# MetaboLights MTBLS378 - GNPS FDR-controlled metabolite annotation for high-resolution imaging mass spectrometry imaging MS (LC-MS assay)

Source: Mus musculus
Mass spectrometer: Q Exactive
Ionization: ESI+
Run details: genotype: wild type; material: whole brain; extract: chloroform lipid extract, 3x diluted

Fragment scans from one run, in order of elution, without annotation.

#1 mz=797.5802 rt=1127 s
(184.0735,24)
(185.0768,2)
(392.2924,2)
(393.2964,2)
(405.3000,2)
(406.3043,2)
(654.5545,13)
(655.5579,14)
(656.5624,100)

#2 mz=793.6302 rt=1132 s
(68.9087,1)
(104.0461,1)
(122.0248,2)
(184.0735,9)
(186.0784,3)
(187.0815,2)
(275.3450,2)
(552.2789,2)
(608.5616,14)
(652.5367,41)
(723.5139,2)
(723.6222,2)
(793.6230,100)

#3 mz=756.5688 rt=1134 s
(65.9646,1)
(70.9772,2)
(70.9813,8)
(82.0118,1)
(149.1815,1)
(361.2739,4)
(362.2773,11)
(363.2800,14)
(364.2827,9)
(365.2870,4)
(392.2946,4)
(393.2963,13)
(394.2990,18)
(395.3015,13)
(396.3059,4)
(486.2884,3)
(487.2930,3)
(594.5789,2)
(613.5466,5)
(614.5525,1)
(615.5558,18)
(723.7338,1)
(756.5718,100)

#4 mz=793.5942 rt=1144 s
(71.0052,7)
(71.0092,29)
(85.0769,21)
(131.0822,16)
(184.0737,17)
(185.0779,4)
(186.0784,8)
(197.0821,14)
(229.2506,3)
(386.2850,3)
(387.2813,5)
(389.3056,36)
(390.3084,39)
(404.2924,57)
(405.2965,45)
(406.3106,3)
(407.3179,3)
(408.3156,3)
(481.5395,3)
(512.3179,10)
(513.3214,13)
(521.3771,3)
(606.5533,5)
(607.5598,4)
(608.5604,25)
(651.5558,3)
(652.5415,100)
(670.9788,3)

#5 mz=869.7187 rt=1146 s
(626.5893,2)
(644.5981,19)
(662.6099,11)
(684.6044,6)
(806.6509,100)
(807.6570,3)
(824.6614,29)

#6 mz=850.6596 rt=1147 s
(71.0032,18)
(71.0078,7)
(184.0745,2)
(387.4095,2)
(411.7246,2)
(445.1236,2)
(626.5850,4)
(644.5963,3)
(655.7065,2)
(723.6416,3)
(747.5679,10)
(764.6092,3)
(832.6483,100)
(850.6610,80)

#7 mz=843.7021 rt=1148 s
(184.0749,4)
(185.0783,1)
(325.7507,1)
(436.0501,1)
(569.7928,1)
(600.5667,1)
(611.9316,1)
(618.5806,20)
(636.5935,12)
(646.6213,1)
(656.5701,2)
(658.5802,10)
(664.6359,1)
(723.7112,1)
(780.6352,100)
(781.6404,4)
(798.6447,28)
(825.6542,1)

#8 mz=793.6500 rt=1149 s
(85.0768,19)
(91.0489,3)
(110.9658,3)
(131.0812,20)
(140.1814,3)
(184.0735,19)
(197.8929,3)
(260.7536,2)
(389.3051,11)
(390.3084,13)
(404.2923,13)
(405.2949,10)
(482.0458,3)
(575.8806,3)
(606.5508,4)
(607.5560,12)
(608.5672,25)
(652.5416,100)
(723.6431,4)
(748.5718,9)

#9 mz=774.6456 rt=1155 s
(184.0734,60)
(313.2746,3)
(341.3056,3)
(385.2740,12)
(392.2922,13)
(508.2823,3)
(579.5344,3)
(596.5870,2)
(612.5932,13)
(613.5960,31)
(614.5992,100)
(635.5364,2)
(635.5996,3)

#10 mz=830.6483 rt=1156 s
(72.0813,1)
(89.1080,6)
(184.0735,84)
(651.6467,2)
(668.6547,14)
(669.6588,100)
(813.6920,2)

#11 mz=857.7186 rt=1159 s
(70.9342,4)
(70.9385,1)
(89.1081,1)
(116.0714,2)
(632.5974,19)
(650.6094,13)
(695.6753,12)
(794.6514,100)
(795.6525,3)
(812.6614,31)
(839.6686,2)

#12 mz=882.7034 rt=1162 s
(307.0836,1)
(325.0909,12)
(381.1543,18)
(437.2177,13)
(493.2795,5)
(511.2907,12)
(549.3396,3)
(567.3529,6)
(623.4160,100)
(679.4786,32)
(697.6108,5)
(723.4723,1)
(735.5413,61)
(791.6016,14)
(865.6776,35)
(882.6963,27)

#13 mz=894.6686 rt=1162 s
(634.6495,2)
(652.6609,100)
(796.6971,2)
(814.7137,71)
(894.6817,16)

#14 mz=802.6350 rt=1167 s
(184.0735,31)
(185.0770,3)
(311.2583,8)
(312.2614,6)
(313.2740,12)
(314.2772,9)
(339.2896,47)
(340.2928,43)
(341.3051,52)
(342.3085,46)
(367.3214,9)
(368.3240,10)
(369.3364,8)
(370.3404,9)
(596.5969,2)
(605.5511,16)
(606.5540,100)
(623.5618,10)
(624.5648,54)
(639.6107,2)
(640.6153,3)
(641.6176,8)
(758.6566,2)

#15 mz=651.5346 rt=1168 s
(57.0851,6)
(257.8422,7)
(385.2744,12)
(433.3141,7)
(433.9922,7)
(499.6569,7)
(549.6060,6)
(633.6025,68)
(651.5352,100)

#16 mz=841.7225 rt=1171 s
(70.9068,1)
(101.0719,2)
(184.0734,17)
(271.0276,1)
(272.3283,1)
(277.9993,2)
(451.5298,1)
(538.1643,2)
(616.6042,20)
(617.6122,2)
(634.6147,19)
(635.6143,2)
(655.5622,2)
(656.5716,53)
(661.6247,2)
(723.5749,2)
(773.1483,1)
(778.6566,100)
(779.6556,16)
(796.6676,75)
(797.6714,16)
(823.6694,5)

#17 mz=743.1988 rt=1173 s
(53.9881,4)
(70.9930,29)
(70.9974,39)
(101.8539,5)
(213.1129,8)
(232.8283,4)
(239.0968,7)
(281.0537,18)
(282.0518,6)
(283.0518,7)
(299.0623,83)
(300.0627,38)
(301.0595,42)
(355.0701,21)
(356.0709,6)
(357.0688,9)
(429.0885,40)
(430.0867,32)
(431.0885,54)
(469.3534,21)
(503.1086,36)
(504.1100,27)
(505.1081,100)
(551.5107,8)
(707.5804,9)
(723.6790,6)
(740.8883,6)

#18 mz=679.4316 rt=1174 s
(70.9400,4)
(70.9444,4)
(511.2425,7)
(567.3061,36)
(623.3689,100)
(679.4321,95)

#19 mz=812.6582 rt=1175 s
(74.0957,24)
(74.1004,6)
(184.0736,27)
(185.0772,3)
(629.5526,3)
(633.6008,2)
(634.6061,7)
(652.6246,100)
(796.6594,18)

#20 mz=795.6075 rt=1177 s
(70.9692,8)
(159.9552,12)
(257.9913,10)
(318.1436,10)
(321.6513,11)
(378.2765,100)
(379.2823,99)
(389.3062,18)
(390.3116,23)
(406.3121,41)
(407.3150,43)
(417.3411,65)
(418.3404,92)
(541.3469,38)
(624.2521,14)
(633.6020,70)
(653.5791,11)
(654.5950,92)
(723.4799,15)

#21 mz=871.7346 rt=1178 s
(70.9636,1)
(628.6019,2)
(646.6139,18)
(664.6241,11)
(808.6668,100)
(809.6693,5)
(826.6776,27)
(827.6808,1)
(871.7257,4)

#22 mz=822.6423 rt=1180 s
(70.9720,3)
(642.6193,10)
(660.6307,4)
(804.6716,23)
(822.6433,100)

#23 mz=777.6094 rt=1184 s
(70.9335,1)
(70.9377,7)
(184.0743,3)
(385.2755,1)
(386.2794,1)
(392.2921,1)
(634.5847,17)
(635.5894,13)
(636.5922,85)
(723.4971,1)
(777.6129,100)

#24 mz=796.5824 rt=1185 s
(184.0737,1)
(389.3009,2)
(390.3098,4)
(391.3087,1)
(406.3091,4)
(407.3111,5)
(408.3109,3)
(598.5841,1)
(616.6028,16)
(622.0689,1)
(634.6135,6)
(646.6058,2)
(655.5677,11)
(723.5865,1)
(770.0942,1)
(778.6566,38)
(796.5749,100)

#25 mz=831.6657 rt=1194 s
(87.0912,2)
(184.0735,11)
(186.0179,1)
(606.6067,1)
(624.6202,2)
(651.6465,1)
(666.6372,3)
(667.6434,18)
(668.6469,23)
(669.6498,59)
(768.6619,7)
(786.6731,7)
(831.6719,100)

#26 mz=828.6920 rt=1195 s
(184.0734,8)
(605.6052,1)
(623.6168,1)
(650.6350,3)
(666.6398,11)
(667.6434,28)
(668.6467,100)
(767.6588,7)
(785.6705,5)

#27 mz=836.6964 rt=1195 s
(612.6107,1)
(630.6174,2)
(638.6257,2)
(651.5351,52)
(656.6346,29)
(674.6451,10)
(818.6805,100)

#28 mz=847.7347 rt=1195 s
(622.6321,1)
(640.6242,100)
(641.6278,4)
(661.6132,2)
(662.6168,16)
(802.6777,77)
(803.6794,3)
(847.7273,9)

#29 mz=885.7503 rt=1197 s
(642.6207,2)
(660.6302,16)
(678.6384,10)
(700.5411,2)
(792.6714,3)
(810.6750,3)
(822.6826,100)
(823.6844,7)
(840.6924,28)
(841.6964,2)
(885.7395,7)

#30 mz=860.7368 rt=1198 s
(71.9892,2)
(184.0737,3)
(617.6088,2)
(634.6154,3)
(635.6175,15)
(652.6217,2)
(653.6278,8)
(675.6292,30)
(796.6681,5)
(797.6702,100)
(798.6699,4)
(815.6810,28)
(816.6740,1)

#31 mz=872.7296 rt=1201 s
(60.8893,1)
(70.9648,8)
(85.0766,1)
(104.9409,1)
(177.1970,1)
(346.1664,1)
(634.6096,1)
(687.6302,30)
(710.6677,15)
(723.6992,1)
(767.7653,1)
(796.6695,5)
(797.6727,7)
(809.6641,1)
(814.6693,3)
(815.6747,1)
(823.6829,1)
(872.7348,100)

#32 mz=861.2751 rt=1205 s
(184.0740,1)
(634.6162,1)
(635.6169,5)
(636.6170,1)
(652.6351,2)
(653.6340,3)
(675.6299,7)
(676.6320,5)
(796.6634,2)
(797.6707,29)
(798.6700,5)
(814.6812,1)
(815.6870,9)
(816.6872,2)
(861.2694,100)

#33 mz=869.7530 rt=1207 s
(184.0737,9)
(626.6221,1)
(644.6351,20)
(644.7421,1)
(645.6404,3)
(662.6455,18)
(663.6530,1)
(684.5974,3)
(806.6880,100)
(807.6862,9)
(824.6986,75)
(825.7027,8)
(851.6960,2)

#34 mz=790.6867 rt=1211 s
(184.0736,56)
(185.0771,7)
(605.5504,100)
(649.6099,3)

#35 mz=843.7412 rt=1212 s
(70.9458,3)
(70.9503,2)
(184.0734,7)
(600.6070,2)
(618.6188,20)
(619.6191,3)
(636.6294,21)
(637.6265,2)
(655.6401,1)
(658.5776,1)
(663.6349,2)
(680.6553,8)
(681.6594,54)
(780.6719,100)
(781.6751,11)
(798.6824,80)
(799.6851,11)
(825.6897,4)

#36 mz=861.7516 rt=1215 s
(70.9764,2)
(70.9807,4)
(654.6400,100)
(655.6504,3)
(676.6314,9)
(758.6050,4)
(816.6933,81)
(817.6874,3)

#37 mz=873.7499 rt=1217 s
(184.0734,4)
(185.0772,1)
(186.0782,1)
(630.6185,2)
(648.6291,18)
(649.6312,1)
(666.6399,11)
(688.6322,2)
(810.6823,100)
(811.6854,8)
(828.6927,28)
(829.6962,2)

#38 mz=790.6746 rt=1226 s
(184.0735,6)
(369.3364,33)
(370.3390,2)
(388.3509,1)
(531.3909,2)
(593.5869,52)
(605.5504,44)
(611.5979,100)

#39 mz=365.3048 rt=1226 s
(138.9871,5)
(201.9114,6)
(268.2890,5)
(365.3061,100)

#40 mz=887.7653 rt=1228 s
(70.9763,9)
(70.9807,7)
(72.0817,2)
(89.1080,12)
(154.0167,1)
(603.3255,1)
(614.6141,1)
(627.5353,2)
(632.6351,20)
(650.6449,15)
(702.6433,2)
(723.6763,2)
(737.3972,1)
(788.4389,1)
(794.6870,100)
(795.6894,2)
(796.6896,2)
(812.6983,84)
(814.6997,2)

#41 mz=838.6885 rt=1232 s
(614.6251,2)
(632.6342,3)
(650.6456,1)
(652.5376,1)
(653.5450,11)
(658.6505,19)
(676.6595,6)
(820.6916,100)
(838.6970,22)

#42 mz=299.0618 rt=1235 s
(56.9487,1)
(71.0043,5)
(71.0085,16)
(76.9683,1)
(93.1231,1)
(281.0510,14)
(286.8133,2)
(299.0622,100)

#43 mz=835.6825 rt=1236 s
(62.0109,4)
(85.0767,10)
(184.0736,32)
(313.2743,44)
(314.2782,60)
(315.2799,46)
(316.2816,6)
(397.3667,11)
(398.3718,69)
(399.3737,45)
(400.3770,32)
(583.4111,6)
(636.6051,36)
(637.6059,58)
(638.6073,100)
(650.5226,9)
(655.6149,7)
(656.6181,39)
(671.6666,9)
(672.6600,6)
(673.6653,27)

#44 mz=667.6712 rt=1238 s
(98.0614,4)
(188.8720,4)
(296.7335,6)
(341.3053,42)
(342.3078,45)
(366.3085,10)
(429.0897,7)
(552.5029,9)
(604.6022,100)
(605.6071,34)
(622.6135,23)
(632.5728,23)
(649.6246,29)

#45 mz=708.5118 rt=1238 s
(60.0569,1)
(70.9719,1)
(87.0929,1)
(252.9280,1)
(404.0494,1)
(652.5276,1)
(663.4557,30)
(690.6631,1)
(708.5139,100)

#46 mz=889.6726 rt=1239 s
(136.0682,1)
(327.3701,1)
(355.0716,1)
(429.0898,3)
(503.1137,1)
(635.3985,1)
(652.6653,5)
(662.6484,1)
(663.6445,2)
(664.6522,7)
(681.6581,1)
(682.6605,4)
(704.6654,5)
(709.2303,1)
(715.3357,1)
(814.7103,7)
(825.6979,7)
(826.5449,1)
(826.7042,68)
(844.7127,20)
(889.6733,100)

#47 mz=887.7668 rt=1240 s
(184.0739,5)
(213.8309,1)
(627.5363,1)
(652.6582,1)
(654.6722,1)
(662.6457,21)
(680.6557,10)
(708.6445,1)
(814.7159,3)
(824.6984,100)
(825.7004,1)
(842.7127,38)

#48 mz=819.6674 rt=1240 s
(184.0737,100)
(185.0775,21)
(186.0793,7)
(633.5789,3)
(634.5853,64)
(655.6674,7)
(656.6749,5)
(657.6776,7)
(678.6373,5)

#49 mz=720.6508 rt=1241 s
(70.9715,3)
(70.9757,9)
(184.0743,4)
(318.3468,1)
(341.3054,4)
(342.3097,6)
(343.3067,1)
(417.3345,1)
(418.3398,5)
(419.3428,4)
(421.2675,1)
(579.5374,1)
(603.5370,6)
(605.5439,100)
(685.6010,6)
(703.5146,4)
(703.6134,14)
(720.6421,20)

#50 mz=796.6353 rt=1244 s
(95.0097,2)
(116.1074,3)
(149.1318,2)
(168.8734,2)
(197.0807,38)
(198.0852,7)
(250.1770,2)
(275.0734,2)
(382.8153,2)
(410.2446,2)
(444.3275,2)
(655.5631,14)
(723.6571,3)
(757.3417,2)
(796.6306,100)

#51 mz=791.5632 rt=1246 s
(184.0735,7)
(605.5518,9)
(606.5538,100)
(648.6333,4)
(649.6307,4)
(650.6444,17)
